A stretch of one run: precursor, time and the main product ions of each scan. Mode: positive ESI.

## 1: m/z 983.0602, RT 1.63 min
strong (>30%): 922.011
medium (5-30%): 355.978 386.450 431.419 554.811 624.959 642.004 654.759 695.931 740.499 740.831 769.308 777.178 789.992 863.873 923.017 924.003 924.059 943.992 944.997 955.878
weak (<5%): 625.202

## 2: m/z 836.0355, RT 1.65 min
strong (>30%): 807.999 836.033
medium (5-30%): 321.122 330.890 339.129 441.984 456.989 461.228 473.004 477.188 482.851 483.340 536.910 540.918 551.003 563.330 587.693 609.521 690.813 699.967 744.859 811.849

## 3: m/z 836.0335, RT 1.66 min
strong (>30%): 808.010
medium (5-30%): 315.944 321.127 446.394 448.365 542.365 542.969 557.912 577.014 578.940 582.833 625.053 634.325 636.888 638.878 675.871 680.724 722.009 728.828 809.017 834.023 836.033

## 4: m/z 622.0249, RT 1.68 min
strong (>30%): 622.022
medium (5-30%): 307.119 339.180 349.956 440.994 467.131 469.766 474.175 475.991 476.012 477.973 492.169 500.887 558.011 582.882 606.065
weak (<5%): 465.000

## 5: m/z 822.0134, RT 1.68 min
strong (>30%): 822.014
medium (5-30%): 317.051 413.008 414.497 419.993 486.916 512.951 521.168 523.916 524.834 541.076 550.367 574.084 582.977 600.429 604.986 638.006 643.861 656.926 660.949 673.599 734.833

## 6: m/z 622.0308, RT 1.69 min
strong (>30%): 622.025
medium (5-30%): 179.019 222.918 287.978 312.999 330.909 336.117 337.096 350.948 369.973 371.937 407.955 434.015 441.808 448.043 471.371 517.128 540.008 542.028 551.007 558.014 559.007

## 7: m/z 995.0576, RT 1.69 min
strong (>30%): 922.005 923.020
medium (5-30%): 291.075 388.985 485.663 552.792 612.893 648.009 652.115 677.908 677.987 682.869 699.917 750.750 770.738 775.870 819.920 846.953 852.522 863.965 883.319 912.228

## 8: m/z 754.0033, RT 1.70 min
strong (>30%): 711.957 713.957
medium (5-30%): 221.076 294.097 352.018 379.100 380.915 391.940 399.920 450.988 455.969 460.911 479.170 482.941 530.940 533.776 559.973 563.358 565.955 639.218 708.025 712.960

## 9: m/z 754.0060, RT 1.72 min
strong (>30%): 711.958 713.954
medium (5-30%): 180.994 236.932 253.066 311.180 429.076 448.950 453.981 469.928 485.941 534.129 559.928 563.970 574.583 597.959 600.918 601.917 611.288 708.012 712.062 721.098

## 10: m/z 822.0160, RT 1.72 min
strong (>30%): 822.011
medium (5-30%): 265.177 292.918 364.722 470.978 484.943 490.072 542.091 542.733 552.589 580.140 583.213 657.782 676.890 679.100 680.945 683.404 690.010 692.813 694.792 699.984 749.028

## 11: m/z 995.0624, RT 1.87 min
strong (>30%): 922.006
medium (5-30%): 347.167 423.029 499.976 506.978 537.227 576.823 598.688 622.865 643.823 674.349 702.639 708.926 710.920 747.658 758.616 816.772 909.748 923.011 924.021
weak (<5%): 510.096 780.991

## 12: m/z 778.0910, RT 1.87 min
strong (>30%): 693.988
medium (5-30%): 250.949 307.952 337.084 343.176 409.947 421.166 472.921 497.985 504.467 518.987 535.922 538.959 546.102 577.197 580.085 608.177 626.789 639.943 699.783 736.029 769.929

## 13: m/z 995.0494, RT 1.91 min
strong (>30%): 922.005
medium (5-30%): 365.932 375.996 418.991 434.529 443.136 482.869 508.896 533.540 594.878 598.730 644.269 671.836 710.342 753.832 759.874 786.424 790.871 882.012 922.121 923.000 923.989

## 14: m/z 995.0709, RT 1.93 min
strong (>30%): 922.005 923.003
medium (5-30%): 203.050 218.983 454.877 498.506 570.894 633.723 654.677 680.723 682.990 712.887 743.116 748.912 770.049 776.500 777.879 787.909 790.012 922.132 923.143

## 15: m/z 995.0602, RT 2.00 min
strong (>30%): 922.009
medium (5-30%): 191.037 294.114 339.140 372.974 386.965 492.887 504.989 606.803 639.870 671.818 687.745 734.226 742.840 754.007 760.285 776.081 836.750 850.591 923.017 935.990 941.128

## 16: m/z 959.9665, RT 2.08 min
strong (>30%): 957.996
medium (5-30%): 321.142 347.000 424.479 438.675 451.492 480.465 484.924 658.131 677.823 684.842 712.693 715.852 721.758 741.529 758.614 761.253 780.001 803.012 816.278 836.903 921.271

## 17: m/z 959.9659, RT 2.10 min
strong (>30%): 957.989
medium (5-30%): 209.074 218.089 484.489 507.484 562.981 586.845 597.846 612.710 658.035 662.999 681.353 710.877 786.696 795.461 800.728 835.111 846.822 846.935 852.991 922.133 958.252

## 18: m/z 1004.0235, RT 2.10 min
strong (>30%): 943.983
medium (5-30%): 311.136 379.309 425.100 479.958 489.484 512.762 544.519 548.014 619.254 654.895 660.940 697.494 700.687 747.955 751.585 761.027 780.040 896.995 922.907 945.004 945.065

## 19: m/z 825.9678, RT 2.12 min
strong (>30%): 825.966
medium (5-30%): 266.964 334.682 577.991 623.991 694.953 822.024
weak (<5%): 483.573 492.030 538.756 562.740 566.003 570.537 593.117 602.517 627.071 664.929 676.893 706.773 743.111 745.089 823.067

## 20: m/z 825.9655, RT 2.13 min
strong (>30%): 825.972
medium (5-30%): 541.479 581.925 823.012
weak (<5%): 477.051 492.690 532.749 545.972 561.995 566.004 587.870 594.850 626.972 648.884 653.838 654.894 656.659 658.182 664.973 695.237 695.948 822.029

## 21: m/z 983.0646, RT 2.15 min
strong (>30%): 922.006 923.015
medium (5-30%): 279.161 357.107 386.023 394.962 490.506 490.705 507.872 595.964 610.389 641.201 653.993 669.739 706.981 723.799 726.655 746.894 825.190 924.052 943.993 954.395

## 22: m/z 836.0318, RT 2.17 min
strong (>30%): 808.001
medium (5-30%): 267.113 339.097 355.088 399.137 425.080 449.141 455.036 570.951 577.012 592.513 614.031 620.999 625.974 636.751 647.910 705.822 735.976 765.092 808.985 809.973 836.031

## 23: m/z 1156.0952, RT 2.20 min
strong (>30%): 943.989 944.997
medium (5-30%): 235.090 236.100 237.071 253.114 295.212 299.146 521.349 585.620 616.986 743.445 756.773 836.898 886.234 903.861 921.661 922.020 934.891 952.743 989.687 1091.568

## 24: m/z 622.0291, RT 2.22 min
strong (>30%): 540.007 622.034
medium (5-30%): 275.110 311.971 321.184 337.097 342.128 383.272 385.057 391.975 413.955 433.977 476.009 486.931 489.110 541.164 569.097
weak (<5%): 475.125 592.019

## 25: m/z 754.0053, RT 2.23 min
strong (>30%): 711.959
medium (5-30%): 298.982 321.128 339.232 413.036 422.121 428.454 563.973 578.008 581.582 601.458 648.353 656.160 695.003 712.960 713.953 731.310
weak (<5%): 365.952 391.935 411.965 597.961 722.981

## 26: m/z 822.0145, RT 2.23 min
strong (>30%): 822.013
medium (5-30%): 262.111 309.179 417.017 454.894 521.996 528.975 554.966 571.902 573.224 621.470 623.857 648.992 682.956 689.979 690.995 694.006 695.302 732.863 733.910 741.112 784.337

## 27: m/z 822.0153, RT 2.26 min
strong (>30%): 822.019
medium (5-30%): 397.013 462.082 472.927 488.929 497.168 502.237 520.962 522.941 561.919 568.598 582.967 613.993 693.969 694.863 694.948 715.957 730.885 755.180 796.902 818.939 820.345

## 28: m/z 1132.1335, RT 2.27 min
strong (>30%): 211.130
medium (5-30%): 190.082 208.043 212.131 287.127 327.180 365.179 596.803 631.991 652.374 668.917 812.601 862.960 866.950 874.971 876.919 922.007 943.995 959.992 1026.733 1055.328 1105.930

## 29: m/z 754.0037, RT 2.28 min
strong (>30%): 711.957 713.967
medium (5-30%): 305.072 309.170 321.130 468.934 490.762 517.050 523.962 536.793 545.792 573.876 579.936 593.041 599.951 611.065 622.776 636.927 664.650 709.030 712.979 714.102

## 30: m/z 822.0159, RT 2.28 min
strong (>30%): 822.022
medium (5-30%): 211.135 271.113 290.974 295.115 324.863 371.098 411.057 413.260 495.862 496.471 538.891 592.020 594.258 660.968 689.393 704.900 707.891 712.125 719.770 723.972 733.154

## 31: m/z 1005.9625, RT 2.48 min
strong (>30%): 943.985 1005.959
medium (5-30%): 266.973 327.194 337.125 353.013 424.128 480.473 489.488 559.042 591.001 593.136 669.033 698.051 723.244 727.884 784.588 786.729 829.976 851.026 922.017 944.999

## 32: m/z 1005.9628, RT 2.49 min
strong (>30%): 943.999 1005.970
medium (5-30%): 294.918 342.990 346.040 390.128 499.096 517.585 591.177 593.020 628.198 672.192 794.794 818.919 825.028 852.890 915.855 922.136 941.487 941.968 972.964 986.268

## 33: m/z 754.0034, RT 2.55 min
strong (>30%): 711.963
medium (5-30%): 396.225 415.174 419.090 430.941 437.074 447.963 470.999 515.076 531.931 534.178 537.098 552.993 557.315 558.938 595.109 667.094 670.042 675.989 712.957 713.988 751.405

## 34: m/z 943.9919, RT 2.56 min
strong (>30%): 943.986
medium (5-30%): 313.054 396.389 424.472 442.488 447.151 596.445 657.964 812.936 849.035
weak (<5%): 205.080 295.083 323.143 402.072 465.147 511.114 571.490 591.059 617.109 645.572 759.220 902.035

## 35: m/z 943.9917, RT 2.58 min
strong (>30%): 943.988
medium (5-30%): 303.174 424.475 433.484 480.481 498.154 498.513 657.969 672.042 725.026 789.974 901.993
weak (<5%): 301.067 360.417 439.934 451.490 480.983 589.068 643.988 707.964 814.923 854.988

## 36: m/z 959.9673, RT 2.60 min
strong (>30%): 957.989
medium (5-30%): 301.060 447.211 498.490 503.687 609.037 637.027 655.147 665.054 677.989 682.081 716.117 723.781 724.037 728.963 789.524 815.008 828.919 920.856 922.012 931.026 958.073

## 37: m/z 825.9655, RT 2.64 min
strong (>30%): 825.971
medium (5-30%): 334.061 592.801 635.483 690.002 693.927 822.016 823.011
weak (<5%): 400.037 476.192 495.294 530.090 581.933 591.984 595.969 620.007 631.163 653.076 653.209 657.096 672.633 742.111

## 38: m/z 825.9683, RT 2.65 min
strong (>30%): 825.971
medium (5-30%): 664.573 822.027
weak (<5%): 281.024 302.084 395.142 403.070 455.150 466.933 469.917 470.925 520.727 530.058 531.065 577.004 657.896 671.052 693.974 702.041 731.092 756.814 823.017

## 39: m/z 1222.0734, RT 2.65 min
strong (>30%): 301.073 943.986
medium (5-30%): 261.081 279.087 302.066 303.067 305.130 311.180 319.081 384.068 427.138 549.033 757.114 807.521 813.862 819.490 832.622 859.942 911.533 942.529 975.029 997.718

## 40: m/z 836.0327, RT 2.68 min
strong (>30%): 807.997 836.022
medium (5-30%): 279.121 323.176 357.133 391.137 431.066 455.007 457.040 461.986 490.908 497.360 505.008 515.074 515.937 543.973 559.034 559.178 617.047 635.971 680.798 808.998

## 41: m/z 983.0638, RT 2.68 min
strong (>30%): 922.007
medium (5-30%): 257.134 293.087 308.103 361.082 377.467 504.950 530.969 604.688 607.213 618.945 639.949 646.688 659.273 665.507 709.692 760.251 769.141 789.997 878.169 923.019 944.997

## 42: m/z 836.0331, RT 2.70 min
strong (>30%): 807.996 836.039
medium (5-30%): 299.051 299.985 302.061 343.023 440.057 449.038 489.035 493.130 538.039 578.114 582.042 601.557 675.974 687.227 700.158 756.104 772.744 800.108 809.003 817.110

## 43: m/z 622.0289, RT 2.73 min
strong (>30%): 622.032
medium (5-30%): 251.071 323.055 325.031 326.068 337.108 337.191 341.209 345.963 375.153 389.947 424.492 427.091 475.992 487.185 517.163 520.992 534.946 540.004 603.061 603.291 620.107

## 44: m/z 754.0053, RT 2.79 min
strong (>30%): 579.928 711.961 713.960
medium (5-30%): 180.927 295.117 451.993 476.084 479.047 487.919 497.155 511.106 512.019 516.148 541.149 571.063 587.982 606.219 645.209 659.630 700.181 714.984 715.929

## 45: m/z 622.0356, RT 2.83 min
strong (>30%): 622.036
medium (5-30%): 245.068 275.090 290.112 294.136 297.129 300.947 316.958 341.114 346.126 355.119 365.148 368.991 369.188 393.960 419.176 510.215 517.370 551.373 570.825 571.080 588.031

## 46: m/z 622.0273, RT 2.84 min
strong (>30%): 622.029
medium (5-30%): 237.020 242.066 242.961 255.107 290.094 291.160 303.122 307.121 337.168 343.176 351.187 389.036 415.109 459.050 489.505 493.264 503.200 517.030 535.909 601.943 619.235

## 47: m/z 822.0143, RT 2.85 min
strong (>30%): 822.022
medium (5-30%): 203.017 303.166 307.109 329.191 351.035 407.113 411.170 429.137 470.061 485.088 505.560 534.094 549.688 551.011 558.615 576.514 577.517 622.101 656.277 691.010 693.935

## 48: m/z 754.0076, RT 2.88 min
strong (>30%): 711.959 712.972 713.951
medium (5-30%): 218.974 238.954 248.126 277.927 301.001 313.193 330.101 418.995 419.918 442.900 447.034 448.080 471.110 479.872 571.961 651.983 664.875 691.218 700.209

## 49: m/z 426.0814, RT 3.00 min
strong (>30%): 271.048 372.053
medium (5-30%): 180.098 227.046 231.156 232.056 245.063 259.105 268.972 270.048 271.084 289.059 328.056 344.059 346.070 357.223 361.970 364.084 373.050 374.053 390.056 397.216

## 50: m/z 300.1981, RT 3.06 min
strong (>30%): 202.106 216.127 228.121
medium (5-30%): 175.115 177.094 189.125 201.160 208.097 210.047 212.034 217.126 223.018 223.150 239.086 243.169 247.248 253.067 257.243 267.050 275.252 285.028 286.138

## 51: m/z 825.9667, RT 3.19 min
strong (>30%): 825.961
medium (5-30%): 228.953 354.995 395.172 416.001 445.111 497.146 508.324 537.019 547.027 573.112 581.911 588.073 626.059 645.142 658.588 690.876 710.097 743.198 748.251 822.005 822.059

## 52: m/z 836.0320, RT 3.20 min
strong (>30%): 807.998 836.034
medium (5-30%): 291.072 314.039 343.020 363.065 368.846 408.070 414.063 436.933 453.029 481.575 482.173 517.112 540.941 558.233 603.239 651.763 657.088 675.968 722.124 833.148

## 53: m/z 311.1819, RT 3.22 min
strong (>30%): 235.170 311.185
medium (5-30%): 175.073 181.092 217.152 218.159 228.992 255.091 270.167 277.134 293.175 295.188 309.164
weak (<5%): 207.053 232.026 295.273

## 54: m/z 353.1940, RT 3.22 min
strong (>30%): 353.194
medium (5-30%): 181.103 189.126 194.058 239.063 245.159 249.146 258.993 259.027 289.053 293.151 295.207 299.127 301.123 302.047 311.188 333.244 351.176

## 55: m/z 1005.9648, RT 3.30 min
strong (>30%): 449.380 943.984 1005.963
medium (5-30%): 292.127 350.129 363.111 444.209 498.158 509.145 540.518 547.503 557.137 567.232 583.910 584.977 602.308 693.560 708.573 718.719 822.109 848.178 867.949

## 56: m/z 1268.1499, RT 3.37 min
strong (>30%): 347.147 943.989
medium (5-30%): 301.099 347.199 348.145 358.115 363.147 366.162 397.144 465.037 559.050 583.237 661.588 669.077 718.664 783.210 866.820 867.284 870.124 945.010 967.979 1179.116

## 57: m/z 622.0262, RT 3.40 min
strong (>30%): 622.025
medium (5-30%): 189.073 244.146 248.057 251.076 279.125 294.068 297.133 336.994 354.167 359.122 363.132 367.182 384.089 386.065 390.172 430.684 432.063 454.120 486.135 503.083 539.993

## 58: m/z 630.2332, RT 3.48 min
strong (>30%): 177.033 195.042 199.072 229.119 274.100 288.063 306.071
medium (5-30%): 181.057 183.117 185.135 187.072 189.114 201.129 210.091 230.123 231.043 249.058 257.074 289.060 303.113 307.112 307.201

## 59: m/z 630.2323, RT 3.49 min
strong (>30%): 177.031 199.071 229.121 231.045 256.096 274.105 288.070 306.074 307.115
medium (5-30%): 171.114 173.129 175.108 183.114 195.044 228.099 230.123 249.061 289.055 305.060 324.093 353.165 405.983

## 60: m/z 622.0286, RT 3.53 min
strong (>30%): 540.015 622.028
medium (5-30%): 173.027 195.060 209.129 279.139 288.928 289.030 291.135 319.082 325.201 331.010 351.176 353.165 371.069 430.989 455.987 460.061 462.978 492.196 501.124 537.041

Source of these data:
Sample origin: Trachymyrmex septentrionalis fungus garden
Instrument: maXis
Study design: Fungus garden samples from the ant Trachymyrmex septentrionalis were collected at several sites and extracted for untargeted LC-MS/MS. The data serve as a test set for the Network Annotation Propagation tool, with no experimental comparison.
Sample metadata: material: fungus garden; extract: dichloromethane/methanol; method: C18 reversed phase, ESI, maXis Q-TOF
Study: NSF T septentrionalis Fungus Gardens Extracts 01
